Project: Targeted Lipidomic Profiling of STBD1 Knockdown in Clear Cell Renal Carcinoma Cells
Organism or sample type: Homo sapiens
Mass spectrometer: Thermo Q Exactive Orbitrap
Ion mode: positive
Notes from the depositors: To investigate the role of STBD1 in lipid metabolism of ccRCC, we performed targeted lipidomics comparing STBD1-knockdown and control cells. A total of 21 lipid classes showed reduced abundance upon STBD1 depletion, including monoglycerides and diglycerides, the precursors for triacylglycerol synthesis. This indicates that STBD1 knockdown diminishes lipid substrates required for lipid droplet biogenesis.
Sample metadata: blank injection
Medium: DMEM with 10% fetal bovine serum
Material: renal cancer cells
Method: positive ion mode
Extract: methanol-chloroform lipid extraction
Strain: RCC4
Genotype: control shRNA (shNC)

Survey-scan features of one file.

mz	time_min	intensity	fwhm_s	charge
910.6387	10.18	9.2e4	8	1
715.7193	10.18	8.7e4	8	-
838.5781	10.18	7.1e4	16	-
937.5751	10.18	6.5e4	8	-
879.6942	10.18	3.7e4	8	-
227.1276	10.18	3.3e4	41	-
778.6134	10.18	3.1e4	17	-
540.5358	10.21	3.4e5	8	1
820.5852	10.21	1.2e5	6	1
1489.1754	10.21	2.7e4	8	-
239.2005	10.21	2.6e4	11	-
802.5308	10.21	2.5e4	9	-
801.5638	10.23	1.9e5	11	-
822.5404	10.23	1.6e5	11	-
689.5118	10.23	1.3e5	8	-
1265.8475	10.23	9.2e4	6	1
1287.8268	10.23	8.1e4	9	1
684.5560	10.23	7.7e4	8	-
784.6221	10.23	7.1e4	20	1
890.5254	10.23	4.8e4	13	-
756.0809	10.23	4.5e4	13	-
650.6448	10.23	4.3e4	6	-
285.2060	10.23	3.8e4	27	-
774.0556	10.23	3.6e4	11	-
836.5760	10.26	4.1e5	11	1
804.5920	10.26	1.6e5	8	1
1154.7552	10.26	9.9e4	12	-
698.5097	10.26	6.8e4	6	-
769.0897	10.26	6.7e4	11	-
1514.1879	10.26	6.4e4	6	1
452.4833	10.26	6.0e4	11	-
1132.7701	10.26	6.0e4	9	-
805.6631	10.26	4.3e4	12	-
972.5496	10.26	4.1e4	9	-
245.1382	10.26	3.0e4	16	-
239.1641	10.26	2.9e4	17	-
894.5343	10.26	2.8e4	11	-
213.1122	10.26	2.6e4	24	-
784.5601	10.28	4.2e5	14	1
676.5281	10.28	2.5e5	9	1
826.5449	10.28	9.5e4	12	1
904.5615	10.28	7.3e4	11	1
1239.8307	10.28	5.7e4	6	-
768.6604	10.28	3.9e4	8	-
488.3949	10.28	3.2e4	39	-
237.2212	10.28	3.2e4	19	-
440.2168	10.28	2.7e4	22	-
888.5447	10.28	2.4e4	8	-
818.6041	10.31	4.9e5	16	1
792.5526	10.31	2.0e5	9	1
623.5230	10.31	1.6e5	6	-
814.5333	10.31	8.1e4	9	-
862.5917	10.31	6.5e4	23	1
751.4072	10.31	6.2e4	6	-
377.3263	10.31	3.4e4	33	-
844.6196	10.34	2.7e5	27	-
754.5352	10.34	1.4e5	11	1
1492.1092	10.34	7.5e4	9	1
629.5506	10.34	4.2e4	9	-
1448.1392	10.34	4.2e4	6	1
395.9071	10.34	3.9e4	36	-
311.2580	10.34	3.7e4	39	-
804.4660	10.34	3.6e4	12	-
1123.9029	10.36	5.2e5	8	1
746.5117	10.36	4.9e5	11	1
561.5247	10.36	2.0e5	9	1
480.3088	10.36	1.6e5	8	1
826.6325	10.36	1.5e5	16	1
814.4959	10.36	1.4e5	9	1
803.6634	10.36	1.1e5	8	1
1426.0623	10.36	1.0e5	6	1
1404.0820	10.36	9.5e4	6	1
364.2612	10.36	7.6e4	6	-
536.5770	10.36	6.2e4	8	-
740.4943	10.36	6.2e4	11	-
776.5169	10.36	6.1e4	6	-
1470.1235	10.36	5.9e4	8	1
808.4783	10.36	4.7e4	12	-
882.4835	10.36	4.6e4	14	-
889.6490	10.36	3.7e4	9	-
314.2771	10.36	3.0e4	19	-
576.4184	10.36	3.0e4	14	-
432.2386	10.36	2.7e4	36	-
781.5564	10.36	2.5e4	11	-
280.2353	10.36	2.4e4	30	-
758.5707	10.39	3.9e5	9	1
796.5239	10.39	3.6e5	9	1
462.2981	10.39	1.4e5	9	-
593.6349	10.39	1.3e5	6	-
339.2892	10.39	1.2e5	9	-
1454.0965	10.39	1.1e5	8	1
1476.0747	10.39	1.0e5	6	1
864.5108	10.39	9.8e4	11	1
611.5405	10.39	8.6e4	8	-
733.5933	10.39	7.6e4	11	-
502.2931	10.39	7.4e4	6	-
1504.1065	10.39	6.8e4	6	-
484.2824	10.39	6.5e4	6	-
591.5348	10.39	6.0e4	8	-
790.5103	10.39	5.9e4	8	-
